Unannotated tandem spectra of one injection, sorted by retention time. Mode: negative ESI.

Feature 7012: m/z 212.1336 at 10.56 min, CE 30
Tall: m/z 146.0966 148.1122
Medium: m/z 92.0493 136.0427 141.0005 156.0112

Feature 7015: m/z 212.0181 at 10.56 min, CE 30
Tall: m/z 146.0966 148.1121
Medium: m/z 92.0493 136.0426 141.0004 156.0114

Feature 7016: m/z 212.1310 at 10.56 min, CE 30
Tall: m/z 146.0965 148.1122
Medium: m/z 92.0494 136.0426 141.0005 156.0115
Short: m/z 134.0269

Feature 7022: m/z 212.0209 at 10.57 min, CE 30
Tall: m/z 146.0965 148.1121
Medium: m/z 92.0493 136.0426 141.0003 156.0117
Short: m/z 134.0268

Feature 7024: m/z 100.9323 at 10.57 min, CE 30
Tall: m/z 99.9246 100.9324
Short: m/z 100.9117

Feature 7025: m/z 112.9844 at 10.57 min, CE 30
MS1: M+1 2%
Tall: m/z 84.6326 89.1541

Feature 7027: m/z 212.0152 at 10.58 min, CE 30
Tall: m/z 146.0965 148.1122
Medium: m/z 92.0494 136.0426 141.0004 156.0117

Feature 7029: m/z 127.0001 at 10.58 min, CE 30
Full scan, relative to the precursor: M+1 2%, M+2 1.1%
Tall: m/z 70.9141 70.9187

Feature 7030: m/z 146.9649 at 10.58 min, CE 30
Tall: m/z 108.6052

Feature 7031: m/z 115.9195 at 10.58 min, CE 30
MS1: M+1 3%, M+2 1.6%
Tall: m/z 115.9195
Medium: m/z 89.0133 99.9243

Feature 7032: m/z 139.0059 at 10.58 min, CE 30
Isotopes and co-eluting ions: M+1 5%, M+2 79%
Tall: m/z 96.9589 139.0058
Short: m/z 74.9770 91.9152

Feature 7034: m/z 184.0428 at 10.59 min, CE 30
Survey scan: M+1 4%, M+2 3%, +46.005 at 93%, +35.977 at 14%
Tall: m/z 184.0428
Medium: m/z 166.0323
Short: m/z 76.9689 94.9793 113.9250 148.0214 164.0157 182.0268

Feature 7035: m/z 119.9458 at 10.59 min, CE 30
Tall: m/z 96.8419 111.2365

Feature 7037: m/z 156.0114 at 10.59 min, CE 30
Tall: m/z 156.0115
Medium: m/z 92.0493
Short: m/z 78.9720 79.9797 88.0026 129.0445

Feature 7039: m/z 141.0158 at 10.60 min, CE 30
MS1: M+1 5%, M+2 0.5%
Tall: m/z 86.9289 92.9106 120.7037

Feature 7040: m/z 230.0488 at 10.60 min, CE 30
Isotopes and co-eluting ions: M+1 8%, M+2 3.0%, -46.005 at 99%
Tall: m/z 118.0296 152.1162 184.0432 203.9740

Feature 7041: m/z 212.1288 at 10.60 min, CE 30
Tall: m/z 146.0965 148.1121
Medium: m/z 92.0493 136.0425 141.0004 156.0116

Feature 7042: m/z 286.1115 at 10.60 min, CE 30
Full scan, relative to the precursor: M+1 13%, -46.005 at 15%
Tall: m/z 184.0433
Medium: m/z 210.7992 220.7585 226.0900

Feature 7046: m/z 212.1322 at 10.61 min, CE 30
Tall: m/z 148.1122
Medium: m/z 92.0493 136.0427 141.0004 146.0966 156.0115
Short: m/z 134.0270

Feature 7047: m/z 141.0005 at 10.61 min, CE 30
Tall: m/z 90.3306 112.8207 124.7145 129.8137

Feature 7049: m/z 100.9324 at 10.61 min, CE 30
Tall: m/z 99.9246 100.9324
Short: m/z 100.9533

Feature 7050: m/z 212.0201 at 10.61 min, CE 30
Tall: m/z 146.0965 148.1122
Medium: m/z 92.0494 136.0428 141.0003 156.0117

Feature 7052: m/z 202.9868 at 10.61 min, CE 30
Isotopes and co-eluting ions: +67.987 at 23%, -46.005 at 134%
Tall: m/z 160.8916 160.9762 174.9919 202.9866
Short: m/z 118.0393

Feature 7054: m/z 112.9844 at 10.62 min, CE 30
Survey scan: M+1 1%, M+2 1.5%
Tall: m/z 103.5131

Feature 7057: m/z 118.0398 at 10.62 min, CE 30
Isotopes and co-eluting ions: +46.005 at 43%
Tall: m/z 118.0395
Medium: m/z 91.0291 100.9248

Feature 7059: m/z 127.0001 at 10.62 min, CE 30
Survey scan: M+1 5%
Tall: m/z 71.9518 72.9773 80.0837 82.8744 85.0331 89.9192 92.1288 99.8513 102.0214 105.0559 107.8553 110.0577 111.1175 119.1091 123.0751

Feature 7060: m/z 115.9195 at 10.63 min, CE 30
Tall: m/z 115.9196
Medium: m/z 89.0133 99.9246

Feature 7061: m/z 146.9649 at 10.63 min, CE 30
Tall: m/z 70.0286 70.8984 77.8801 100.8717 105.0993 116.1399 130.0221 137.9095 139.9779 140.0850 140.8457

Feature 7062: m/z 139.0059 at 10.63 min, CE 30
Tall: m/z 96.9589
Medium: m/z 139.0066
Short: m/z 104.1478 113.7423

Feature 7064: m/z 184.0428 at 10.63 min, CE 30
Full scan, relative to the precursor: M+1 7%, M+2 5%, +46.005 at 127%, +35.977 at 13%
Tall: m/z 184.0428
Medium: m/z 166.0321
Short: m/z 75.9610 76.9688 78.9843 94.9795 164.0175 182.0270

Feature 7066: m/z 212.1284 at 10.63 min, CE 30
Tall: m/z 146.0964 148.1121
Medium: m/z 92.0493 136.0426 141.0004 156.0115

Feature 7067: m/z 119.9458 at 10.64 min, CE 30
Tall: m/z 91.5434

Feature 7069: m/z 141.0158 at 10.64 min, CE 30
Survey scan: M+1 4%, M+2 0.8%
Tall: m/z 73.5374 75.3694 82.6163 96.6255

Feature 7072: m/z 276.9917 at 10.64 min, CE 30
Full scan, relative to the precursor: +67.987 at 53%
Tall: m/z 112.9844 127.0000
Medium: m/z 127.0369
Short: m/z 116.9271 166.9977 220.7456 231.2851 246.8891

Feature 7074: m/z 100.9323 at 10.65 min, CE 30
Tall: m/z 99.9245 100.9323
Short: m/z 100.9529

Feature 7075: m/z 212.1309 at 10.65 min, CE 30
Tall: m/z 146.0965 148.1122
Medium: m/z 92.0494 136.0426 141.0005 156.0116

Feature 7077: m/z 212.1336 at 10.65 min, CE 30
Tall: m/z 146.0965 148.1122
Medium: m/z 92.0494 136.0427 141.0004 156.0117

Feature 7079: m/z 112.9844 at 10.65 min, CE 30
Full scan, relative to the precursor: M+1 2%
Tall: m/z 77.9874 92.1515

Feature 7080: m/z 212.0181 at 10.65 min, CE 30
Tall: m/z 146.0965 148.1122
Medium: m/z 92.0493 136.0426 141.0003 156.0115
Short: m/z 134.0268

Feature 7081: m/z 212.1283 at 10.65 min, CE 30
Tall: m/z 146.0965 148.1122
Medium: m/z 92.0493 136.0428 141.0005 156.0113
Short: m/z 134.0269

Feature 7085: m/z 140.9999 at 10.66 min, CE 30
Tall: m/z 94.0755 104.0275 118.9145 124.8535

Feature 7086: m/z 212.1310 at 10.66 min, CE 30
Tall: m/z 146.0965 148.1122
Medium: m/z 92.0493 136.0426 141.0005 156.0115

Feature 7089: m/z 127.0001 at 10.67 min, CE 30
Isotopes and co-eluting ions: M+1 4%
Tall: m/z 83.9496 84.9894 89.9917

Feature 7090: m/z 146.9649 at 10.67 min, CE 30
Tall: m/z 130.5280

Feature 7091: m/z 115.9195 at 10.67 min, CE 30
Tall: m/z 115.9196
Medium: m/z 89.0132 99.9243
Short: m/z 70.9590 99.0854

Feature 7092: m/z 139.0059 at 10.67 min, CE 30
Tall: m/z 96.9588
Medium: m/z 139.0062
Short: m/z 74.4750 74.5968 100.5265

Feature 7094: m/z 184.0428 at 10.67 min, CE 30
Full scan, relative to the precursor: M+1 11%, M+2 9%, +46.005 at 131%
Tall: m/z 184.0428
Medium: m/z 166.0322
Short: m/z 76.9688 78.9843 94.9793 116.0338 182.0277

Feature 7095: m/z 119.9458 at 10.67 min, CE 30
Tall: m/z 75.6667 101.2785 109.4639 119.9460

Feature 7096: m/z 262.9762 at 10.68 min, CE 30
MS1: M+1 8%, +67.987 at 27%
Tall: m/z 112.9844
Medium: m/z 127.0002
Short: m/z 245.0124

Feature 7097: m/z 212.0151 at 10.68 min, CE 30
Tall: m/z 146.0965 148.1122
Medium: m/z 92.0494 136.0426 141.0005 156.0116
Short: m/z 134.0267

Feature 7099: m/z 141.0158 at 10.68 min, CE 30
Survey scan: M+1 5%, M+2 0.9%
Tall: m/z 78.1526 123.8997

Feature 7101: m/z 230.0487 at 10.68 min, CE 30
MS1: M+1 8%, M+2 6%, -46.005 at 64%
Tall: m/z 184.0422
Medium: m/z 77.6255 87.8247 115.2647 119.0274 135.3321 203.9715 217.6007

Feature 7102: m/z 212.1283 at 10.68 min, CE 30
Tall: m/z 146.0966 148.1122
Medium: m/z 92.0493 136.0427 141.0004 156.0115
Short: m/z 134.0270

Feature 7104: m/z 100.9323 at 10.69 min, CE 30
Tall: m/z 99.9246 100.9324
Short: m/z 100.9672

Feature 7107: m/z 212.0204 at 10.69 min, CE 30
Tall: m/z 146.0965 148.1122
Medium: m/z 92.0493 136.0427 141.0005 156.0116

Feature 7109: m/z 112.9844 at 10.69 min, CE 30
Tall: m/z 80.0850 84.9892 110.1515

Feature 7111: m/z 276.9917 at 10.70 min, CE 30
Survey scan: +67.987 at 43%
Tall: m/z 112.9844 127.0002
Medium: m/z 141.0156
Short: m/z 127.0363 217.9586

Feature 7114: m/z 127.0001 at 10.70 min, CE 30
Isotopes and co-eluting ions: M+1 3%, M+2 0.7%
Tall: m/z 84.9893

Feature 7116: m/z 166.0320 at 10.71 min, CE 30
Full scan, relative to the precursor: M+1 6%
Tall: m/z 98.0235 166.0321
Medium: m/z 76.9689 148.0214 164.0162

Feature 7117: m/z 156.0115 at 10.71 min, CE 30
Tall: m/z 156.0115
Medium: m/z 92.0493
Short: m/z 78.9722 79.9799 88.0029 96.0528 98.0234 129.0448

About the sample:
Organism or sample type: Homo sapiens
MS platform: Thermo Q Exactive HF hybrid Orbitrap
Genotype: HADHA mutant
Mass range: lowmz
Time: 12 days
Method: reversed phase C18, negative mode
Treatment: fatty acid supplementation
Material: iPSC-derived cardiomyocytes
Dataset: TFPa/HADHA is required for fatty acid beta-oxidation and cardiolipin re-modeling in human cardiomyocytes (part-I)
